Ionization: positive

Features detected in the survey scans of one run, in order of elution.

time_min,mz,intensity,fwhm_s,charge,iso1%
16.77,618.594,5.1e1,4,-,-
16.77,636.625,5.0e1,3,-,-
16.77,640.596,3.0e1,4,-,-
16.77,623.640,2.6e1,5,-,-
16.77,521.483,2.6e1,6,-,-
16.77,677.667,2.1e1,5,-,-
16.77,597.501,1.3e1,3,-,-
16.78,522.499,4.1e1,7,-,-
16.78,672.638,3.9e1,4,-,-
16.78,693.687,1.9e1,3,-,-
16.78,513.507,1.4e1,5,-,-
16.79,577.538,3.1e1,3,-,-
16.79,567.562,3.1e1,5,-,-
16.79,535.482,2.8e1,4,-,-
16.79,645.606,2.2e1,15,-,-
16.79,621.460,2.1e1,4,-,-
16.79,702.537,1.7e1,3,-,-
16.79,574.528,4.6e1,12,-,-
16.79,586.526,2.6e1,10,-,-
16.79,498.498,2.4e1,9,-,-
16.79,653.678,2.3e1,7,-,-
16.80,550.524,5.2e1,6,-,-
16.80,650.647,4.8e1,5,-,-
16.80,630.585,4.1e1,10,-,-
16.80,621.606,3.6e1,5,-,-
16.80,649.629,2.9e1,8,-,-
16.80,633.615,2.8e1,6,-,-
16.80,520.485,2.7e1,12,-,-
16.80,355.277,2.0e1,5,-,-
16.80,744.720,9.3e0,3,-,-
16.81,540.536,4.3e1,3,-,-
16.81,616.573,4.3e1,5,-,-
16.81,560.516,3.9e1,5,-,-
16.81,663.659,2.1e1,5,-,-
16.81,705.516,1.9e1,6,-,-
16.81,575.400,1.8e1,5,-,-
16.81,481.455,1.2e1,5,-,-
16.81,690.557,1.1e1,4,-,-
16.82,602.558,4.7e1,11,-,-
16.82,605.572,3.6e1,9,-,-
16.82,547.487,3.2e1,5,-,-
16.82,556.566,1.9e1,5,-,-
16.82,639.652,1.6e1,5,-,-
16.82,112.012,1.3e1,7,-,-
16.82,139.991,1.1e1,3,-,-
16.83,568.578,5.1e1,15,-,-
16.83,696.627,2.2e1,7,-,-
16.83,599.510,2.0e1,7,-,-
16.83,558.489,1.6e1,4,-,-
16.84,553.544,4.3e1,5,-,-
16.84,587.524,2.5e1,7,-,-
16.84,551.183,4.4e1,4,-,-
16.84,650.653,4.1e1,3,-,-
16.84,688.660,3.7e1,14,-,-
16.84,698.653,2.9e1,4,-,-
16.84,528.417,2.0e1,7,-,-
16.84,173.080,7.8e0,4,-,-
16.85,576.541,5.2e1,12,-,-
16.85,610.626,5.0e1,13,-,-
16.85,581.580,3.9e1,8,-,-
16.85,666.677,3.8e1,5,-,-
16.85,579.557,3.7e1,7,-,-
16.85,519.139,3.1e1,3,-,-
16.85,531.379,1.8e1,3,-,-
16.86,569.586,2.2e1,7,-,-
16.86,509.480,2.2e1,6,-,-
16.86,250.177,1.4e1,3,-,-
16.86,715.188,1.1e1,5,-,-
16.87,401.288,4.6e1,16,-,-
16.87,560.506,3.8e1,6,-,-
16.87,217.108,2.7e1,3,-,-
16.87,742.703,1.5e1,5,-,-
16.87,795.541,1.3e1,4,-,-
16.88,660.643,4.9e1,7,-,-
16.88,182.189,4.6e1,7,-,-
16.88,338.345,4.3e1,5,-,-
16.88,565.547,3.8e1,8,-,-
16.88,510.489,3.0e1,5,-,-
16.88,656.598,2.7e1,5,-,-
16.88,392.297,2.5e1,8,-,-
16.88,572.516,2.5e1,8,-,-
16.88,484.386,1.6e1,5,-,-
16.89,573.511,3.1e1,7,-,-
16.89,679.694,2.2e1,3,-,-
16.89,124.082,1.6e1,4,-,-
16.90,680.695,3.2e1,6,-,-
16.90,603.546,3.0e1,5,-,-
16.90,640.582,2.3e1,5,-,-
16.90,452.403,1.4e1,7,-,-
16.90,640.687,1.4e1,4,-,-
16.90,414.264,4.7e1,3,-,-
16.90,521.481,2.7e1,6,-,-
16.90,327.248,2.1e1,5,-,-
16.90,495.460,1.4e1,4,-,-
16.91,562.523,5.1e1,14,-,-
16.91,506.464,2.4e1,6,-,-
16.91,691.500,2.0e1,5,-,-
16.92,591.561,3.7e1,8,-,-
16.92,443.335,3.6e1,5,-,-
16.92,217.105,3.2e1,7,-,-
